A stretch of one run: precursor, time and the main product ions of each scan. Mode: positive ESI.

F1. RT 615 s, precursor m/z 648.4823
- 188.1091   10.5
- 190.1219   20.3
- 217.1213   8.2
- 276.1538   11.7
- 286.1439   55.0
- 287.1457   15.5
- 304.1530   47.3
- 305.1580   12.5
- 322.1622   32.2
- 323.1718   8.8
- 350.1622   17.0
- 378.2284   38.7
- 406.2163   8.7
- 434.2890   23.7
- 490.3451   17.7
- 518.3391   13.1
- 535.3165   8.0
- 646.2528   100.0

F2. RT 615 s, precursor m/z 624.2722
- 173.1493   3.8
- 181.0440   5.0
- 193.0471   4.7
- 305.0762   8.6
- 345.1608   5.9
- 361.1385   27.9
- 362.1425   5.9
- 417.2022   16.7
- 499.2131   3.5
- 512.1443   19.9
- 513.1379   5.7
- 565.3428   3.5
- 568.2100   69.5
- 569.2102   16.5
- 570.2099   9.9
- 571.2006   3.7
- 622.0300   9.6
- 624.2709   100.0

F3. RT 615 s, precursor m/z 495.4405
- 244.2405   62.5
- 251.1407   59.4
- 253.0380   56.2
- 274.0399   48.1
- 287.1900   54.4
- 295.2817   71.2
- 363.1696   71.2
- 394.4059   58.1
- 412.1044   58.1
- 415.2787   75.0
- 426.1009   48.1
- 436.3739   65.6
- 476.3478   53.1
- 492.4809   63.7
- 493.3386   68.7
- 493.3670   55.6
- 493.4142   79.4
- 493.4534   100.0

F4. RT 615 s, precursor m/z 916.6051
- 299.2538   4.4
- 300.2572   2.8
- 309.2769   41.5
- 310.2815   6.5
- 323.1487   2.3
- 327.2918   2.8
- 328.2920   3.8
- 329.2952   2.4
- 353.3037   2.2
- 551.2645   2.9
- 552.2977   2.8
- 552.5048   4.3
- 639.2714   4.6
- 645.3475   8.9
- 646.3547   4.2
- 673.3790   2.7
- 914.6110   2.1
- 916.6043   100.0

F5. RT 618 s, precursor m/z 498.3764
- 170.0873   22.6
- 190.1262   12.9
- 207.1163   100.0
- 208.1212   24.9
- 217.2016   16.9
- 234.0846   14.4
- 240.0913   12.2
- 241.1189   12.2
- 245.2129   12.5
- 254.2447   13.8
- 264.1930   14.6
- 436.3690   14.9
- 478.4141   12.2
- 480.4071   12.7
- 495.3516   14.7
- 496.3629   42.2
- 496.4154   17.7
- 498.3701   25.4

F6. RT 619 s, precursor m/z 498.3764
- 178.1361   8.6
- 189.0701   7.5
- 207.1195   100.0
- 208.1128   10.0
- 212.2042   7.4
- 223.1136   12.2
- 239.0903   16.2
- 295.2830   7.3
- 363.3232   9.8
- 373.3191   9.0
- 378.4138   8.4
- 394.3567   7.6
- 449.4288   11.2
- 481.3861   7.1
- 482.4433   7.3
- 495.3664   7.7
- 496.3617   17.0
- 498.3754   18.7

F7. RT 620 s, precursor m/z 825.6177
- 217.1942   3.5
- 237.1114   4.0
- 260.1631   5.1
- 270.1485   7.5
- 288.1590   16.9
- 305.1512   4.2
- 306.1680   23.0
- 307.1646   5.1
- 316.1547   10.9
- 332.1475   12.3
- 334.1646   100.0
- 335.1669   18.4
- 352.1765   75.1
- 353.1768   10.9
- 465.3091   3.2
- 480.3290   6.4
- 768.5577   3.5
- 770.5565   3.8

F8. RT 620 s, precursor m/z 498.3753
- 164.0639   6.5
- 179.0853   5.4
- 189.0648   6.8
- 201.1738   5.9
- 204.1010   6.9
- 207.1157   100.0
- 208.1200   17.3
- 209.1246   4.3
- 216.1836   4.3
- 223.1158   5.0
- 230.2455   6.3
- 231.1203   5.1
- 235.0827   8.3
- 277.1536   4.3
- 281.1945   5.5
- 339.2112   6.2
- 415.3178   6.7
- 447.3720   4.9

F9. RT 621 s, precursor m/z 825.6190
- 261.1495   3.9
- 270.1447   6.2
- 286.1424   5.7
- 288.1568   11.5
- 290.1721   3.9
- 291.1730   4.6
- 306.1717   9.0
- 316.1545   11.7
- 332.1519   7.6
- 334.1634   100.0
- 335.1680   22.3
- 350.1556   5.5
- 352.1743   85.8
- 353.1802   15.6
- 370.1914   6.4
- 480.3297   6.6
- 537.3492   4.0
- 825.6132   5.5

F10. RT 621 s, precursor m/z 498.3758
- 188.1360   3.6
- 203.1745   4.0
- 205.0991   4.3
- 207.1160   100.0
- 207.1650   4.1
- 208.1159   11.5
- 223.1187   4.4
- 241.1078   10.9
- 330.2516   3.6
- 360.3452   4.2
- 412.3639   3.8
- 420.4107   4.0
- 420.4581   3.8
- 496.3622   4.8
- 496.3956   3.9
- 496.4345   4.6
- 496.4664   6.0
- 498.3748   4.5

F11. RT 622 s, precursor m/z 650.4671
- 195.0652   12.7
- 213.0770   56.3
- 215.0768   9.4
- 280.1876   11.2
- 305.1686   16.7
- 423.2013   8.6
- 425.2145   9.2
- 477.3244   22.3
- 478.3149   11.3
- 535.3209   43.5
- 537.3417   34.7
- 538.3420   13.4
- 589.4424   96.0
- 590.4492   29.1
- 591.4537   10.8
- 647.4469   100.0
- 648.4532   86.3
- 650.4663   96.4

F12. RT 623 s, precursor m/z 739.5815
- 216.1384   4.8
- 234.1489   14.4
- 244.1329   11.9
- 262.1436   15.1
- 263.1472   8.8
- 280.1571   8.0
- 288.1218   15.9
- 290.1403   22.5
- 291.1409   7.1
- 306.1307   7.7
- 308.1498   100.0
- 309.1493   24.7
- 310.1561   5.6
- 326.1592   5.9
- 327.1629   5.8
- 551.4977   3.9
- 599.4990   3.8
- 737.4703   6.1

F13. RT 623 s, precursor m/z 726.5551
- 195.1057   9.6
- 208.1326   27.8
- 248.1309   11.3
- 250.1452   100.0
- 251.1494   21.2
- 270.1035   9.4
- 294.1330   26.2
- 312.1424   20.8
- 382.2198   31.9
- 396.2755   14.9
- 424.2671   30.1
- 425.2654   11.5
- 442.2778   18.8
- 480.3221   14.3
- 554.4050   18.4
- 666.5285   33.9
- 667.5244   14.6
- 723.4833   11.0

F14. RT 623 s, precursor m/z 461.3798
- 199.1458   10.7
- 205.1968   10.8
- 217.1926   16.7
- 263.0824   9.6
- 273.2731   16.9
- 285.2276   12.2
- 293.1693   11.1
- 295.2338   18.1
- 296.2384   11.5
- 297.2216   17.0
- 313.2809   9.4
- 409.3783   10.2
- 411.3990   9.5
- 413.4070   10.2
- 458.4362   11.8
- 459.2574   13.8
- 459.3660   69.7
- 461.3782   100.0

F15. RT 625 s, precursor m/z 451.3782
- 189.1645   8.2
- 207.2080   9.2
- 221.2252   11.8
- 230.1928   10.2
- 233.2216   8.9
- 235.2441   8.2
- 241.2090   10.5
- 261.1633   8.0
- 267.1656   7.1
- 273.2269   15.9
- 274.2599   7.7
- 314.3020   8.4
- 343.3373   7.6
- 399.4019   21.8
- 430.4225   9.1
- 448.3641   17.6
- 449.3722   50.4
- 451.3776   100.0

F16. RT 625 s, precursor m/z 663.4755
- 187.0748   19.0
- 208.0959   20.3
- 221.1003   16.2
- 236.2046   15.9
- 242.0848   16.7
- 262.1480   17.0
- 263.1017   16.1
- 269.0923   17.0
- 275.1373   19.6
- 283.2883   15.9
- 291.1326   27.8
- 318.2163   16.6
- 319.1694   45.0
- 334.1692   17.5
- 467.3197   17.0
- 501.3796   18.0
- 661.4585   100.0
- 663.4767   36.2

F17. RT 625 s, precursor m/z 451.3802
- 187.1137   10.8
- 204.1834   10.7
- 213.0838   13.0
- 219.2090   11.1
- 223.2588   11.2
- 230.2072   10.5
- 239.1841   10.4
- 245.2267   10.4
- 247.2426   20.5
- 279.2167   10.0
- 337.1655   11.2
- 389.1314   10.8
- 399.4074   18.1
- 401.4131   14.3
- 407.3657   10.7
- 448.3607   14.1
- 449.3788   83.4
- 451.3796   100.0

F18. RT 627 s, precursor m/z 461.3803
- 202.1648   8.8
- 223.1552   9.5
- 230.1941   8.6
- 231.9276   8.3
- 241.1933   8.2
- 255.2193   10.6
- 260.2520   7.5
- 299.2437   9.7
- 313.2863   8.4
- 332.2133   10.6
- 354.3298   8.4
- 380.2944   8.4
- 411.4016   14.6
- 413.2517   8.6
- 413.4108   7.6
- 458.4337   14.6
- 459.3606   45.0
- 461.3788   100.0

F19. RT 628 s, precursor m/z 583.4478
- 191.0113   100.0
- 192.0115   13.7
- 207.1821   9.9
- 243.1197   8.9
- 247.0685   47.5
- 251.1671   10.7
- 273.2253   12.0
- 276.1835   12.7
- 291.2469   9.0
- 309.2926   9.3
- 310.3143   8.7
- 329.1837   9.5
- 362.3537   11.2
- 385.2381   11.8
- 417.3359   12.4
- 461.3938   9.5
- 580.4782   8.7
- 581.4294   11.5

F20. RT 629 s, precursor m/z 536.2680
- 207.1268   4.0
- 225.1330   12.8
- 228.1319   3.2
- 239.1452   10.1
- 261.2224   9.8
- 281.2975   3.7
- 282.2768   19.6
- 283.2835   4.0
- 295.2090   100.0
- 296.2102   25.1
- 299.1984   4.0
- 299.3031   3.3
- 313.2268   5.8
- 369.2875   13.8
- 370.2841   4.0
- 391.2020   4.3
- 515.4605   3.5
- 534.4884   5.1

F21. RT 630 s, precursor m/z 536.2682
- 179.0851   3.2
- 221.1389   2.9
- 225.1264   4.9
- 239.1482   4.0
- 251.0450   5.4
- 261.2145   5.6
- 277.2028   3.5
- 282.2797   21.3
- 295.2086   100.0
- 296.2125   19.5
- 297.2144   7.0
- 299.0621   3.7
- 313.2210   7.3
- 314.2219   2.9
- 369.2813   13.0
- 371.2927   3.3
- 534.4340   3.2
- 534.4892   4.6

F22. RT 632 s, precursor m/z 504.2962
- 167.9935   100.0
- 168.9969   13.1
- 169.9881   44.3
- 176.1519   13.7
- 188.1319   15.8
- 193.1654   14.3
- 211.1129   15.5
- 245.2283   23.9
- 264.2441   16.7
- 284.2969   41.1
- 285.2928   18.6
- 336.2383   18.1
- 406.7936   12.6
- 414.3700   25.7
- 473.4424   28.0
- 502.2211   14.6
- 502.4526   25.3
- 502.4912   15.2

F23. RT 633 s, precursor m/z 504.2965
- 167.9942   100.0
- 169.0028   43.6
- 219.0893   15.7
- 245.2246   27.8
- 246.2287   22.2
- 268.2971   12.0
- 279.2231   12.0
- 284.2912   25.9
- 294.1756   18.0
- 297.2217   15.4
- 300.2311   15.1
- 334.1249   13.3
- 338.1936   12.9
- 375.2282   14.7
- 376.2064   12.6
- 428.2210   13.6
- 470.2562   18.2
- 502.4289   35.9

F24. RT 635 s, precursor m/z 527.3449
- 225.0503   0.6
- 297.1169   0.5
- 361.3279   0.5
- 415.2114   1.1
- 415.2653   0.5
- 416.2158   1.4
- 417.2179   0.6
- 441.3958   0.5
- 455.2485   1.2
- 456.2587   2.4
- 457.2623   0.5
- 458.2612   0.7
- 488.2494   1.6
- 489.2442   0.6
- 511.3086   0.5
- 527.3446   100.0

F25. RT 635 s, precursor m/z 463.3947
- 178.1116   11.1
- 199.1477   10.7
- 204.8769   9.1
- 221.2320   13.0
- 228.1869   9.7
- 235.2388   9.4
- 245.2220   13.0
- 247.2385   10.2
- 259.2394   16.4
- 329.3203   16.0
- 334.2573   9.3
- 343.3409   19.8
- 413.4308   10.8
- 422.3760   11.2
- 460.2473   12.6
- 460.3606   11.4
- 461.3787   36.7
- 463.3968   100.0

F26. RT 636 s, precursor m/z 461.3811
- 201.1577   16.2
- 216.1377   13.2
- 225.1348   15.7
- 233.2281   17.4
- 252.1005   14.7
- 273.2515   19.6
- 281.1786   14.9
- 289.2870   18.1
- 299.2523   15.1
- 306.2823   16.6
- 366.4027   18.8
- 379.3157   15.7
- 381.2332   13.9
- 411.3955   13.2
- 444.4552   16.2
- 459.3582   20.1
- 459.4578   21.0
- 461.3821   100.0

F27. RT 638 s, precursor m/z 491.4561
- 183.1178   4.0
- 197.0479   4.7
- 214.1758   3.6
- 219.2207   4.8
- 284.2966   100.0
- 285.2993   20.6
- 318.7922   4.2
- 325.2678   4.2
- 335.2437   5.4
- 366.3704   69.3
- 367.3772   33.4
- 371.0131   4.2
- 396.4122   3.6
- 426.7914   4.6
- 463.2812   4.7
- 475.5675   3.6
- 489.3059   10.3
- 489.4036   16.0

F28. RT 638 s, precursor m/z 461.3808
- 177.1719   9.9
- 182.0081   8.5
- 193.1058   8.0
- 194.1237   7.1
- 195.0839   7.8
- 199.1450   8.2
- 203.1714   10.5
- 219.2106   10.6
- 247.2465   9.2
- 285.2138   6.7
- 297.2502   10.1
- 299.0708   6.9
- 301.2900   8.1
- 365.3288   7.1
- 413.4164   10.8
- 459.3690   15.0
- 459.4323   14.0
- 461.3817   100.0

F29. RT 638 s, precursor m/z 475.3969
- 205.1993   12.8
- 211.1494   7.3
- 212.0875   7.9
- 212.1384   7.6
- 258.2272   8.4
- 261.2639   6.9
- 263.2379   7.2
- 273.2594   7.5
- 307.2478   8.2
- 307.9933   7.2
- 309.2449   7.6
- 320.1317   10.0
- 339.1283   7.7
- 394.3822   13.2
- 425.4130   8.4
- 473.3017   11.6
- 473.3840   39.0
- 475.3936   100.0

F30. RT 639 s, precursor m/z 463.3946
- 175.1549   24.1
- 181.0981   20.9
- 187.1180   18.1
- 193.0819   19.1
- 195.1770   20.1
- 203.1861   23.3
- 217.1916   19.7
- 232.1155   17.2
- 261.2533   18.7
- 287.2743   17.8
- 296.2957   21.3
- 300.2864   17.2
- 303.2952   19.9
- 337.1752   18.5
- 390.3286   16.8
- 413.4009   25.4
- 461.3868   54.5
- 463.3979   100.0

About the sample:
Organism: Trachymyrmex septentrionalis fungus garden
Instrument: maXis
Material: fungus garden
Method: C18 reversed phase, ESI, maXis Q-TOF
Extract: dichloromethane/methanol
Project: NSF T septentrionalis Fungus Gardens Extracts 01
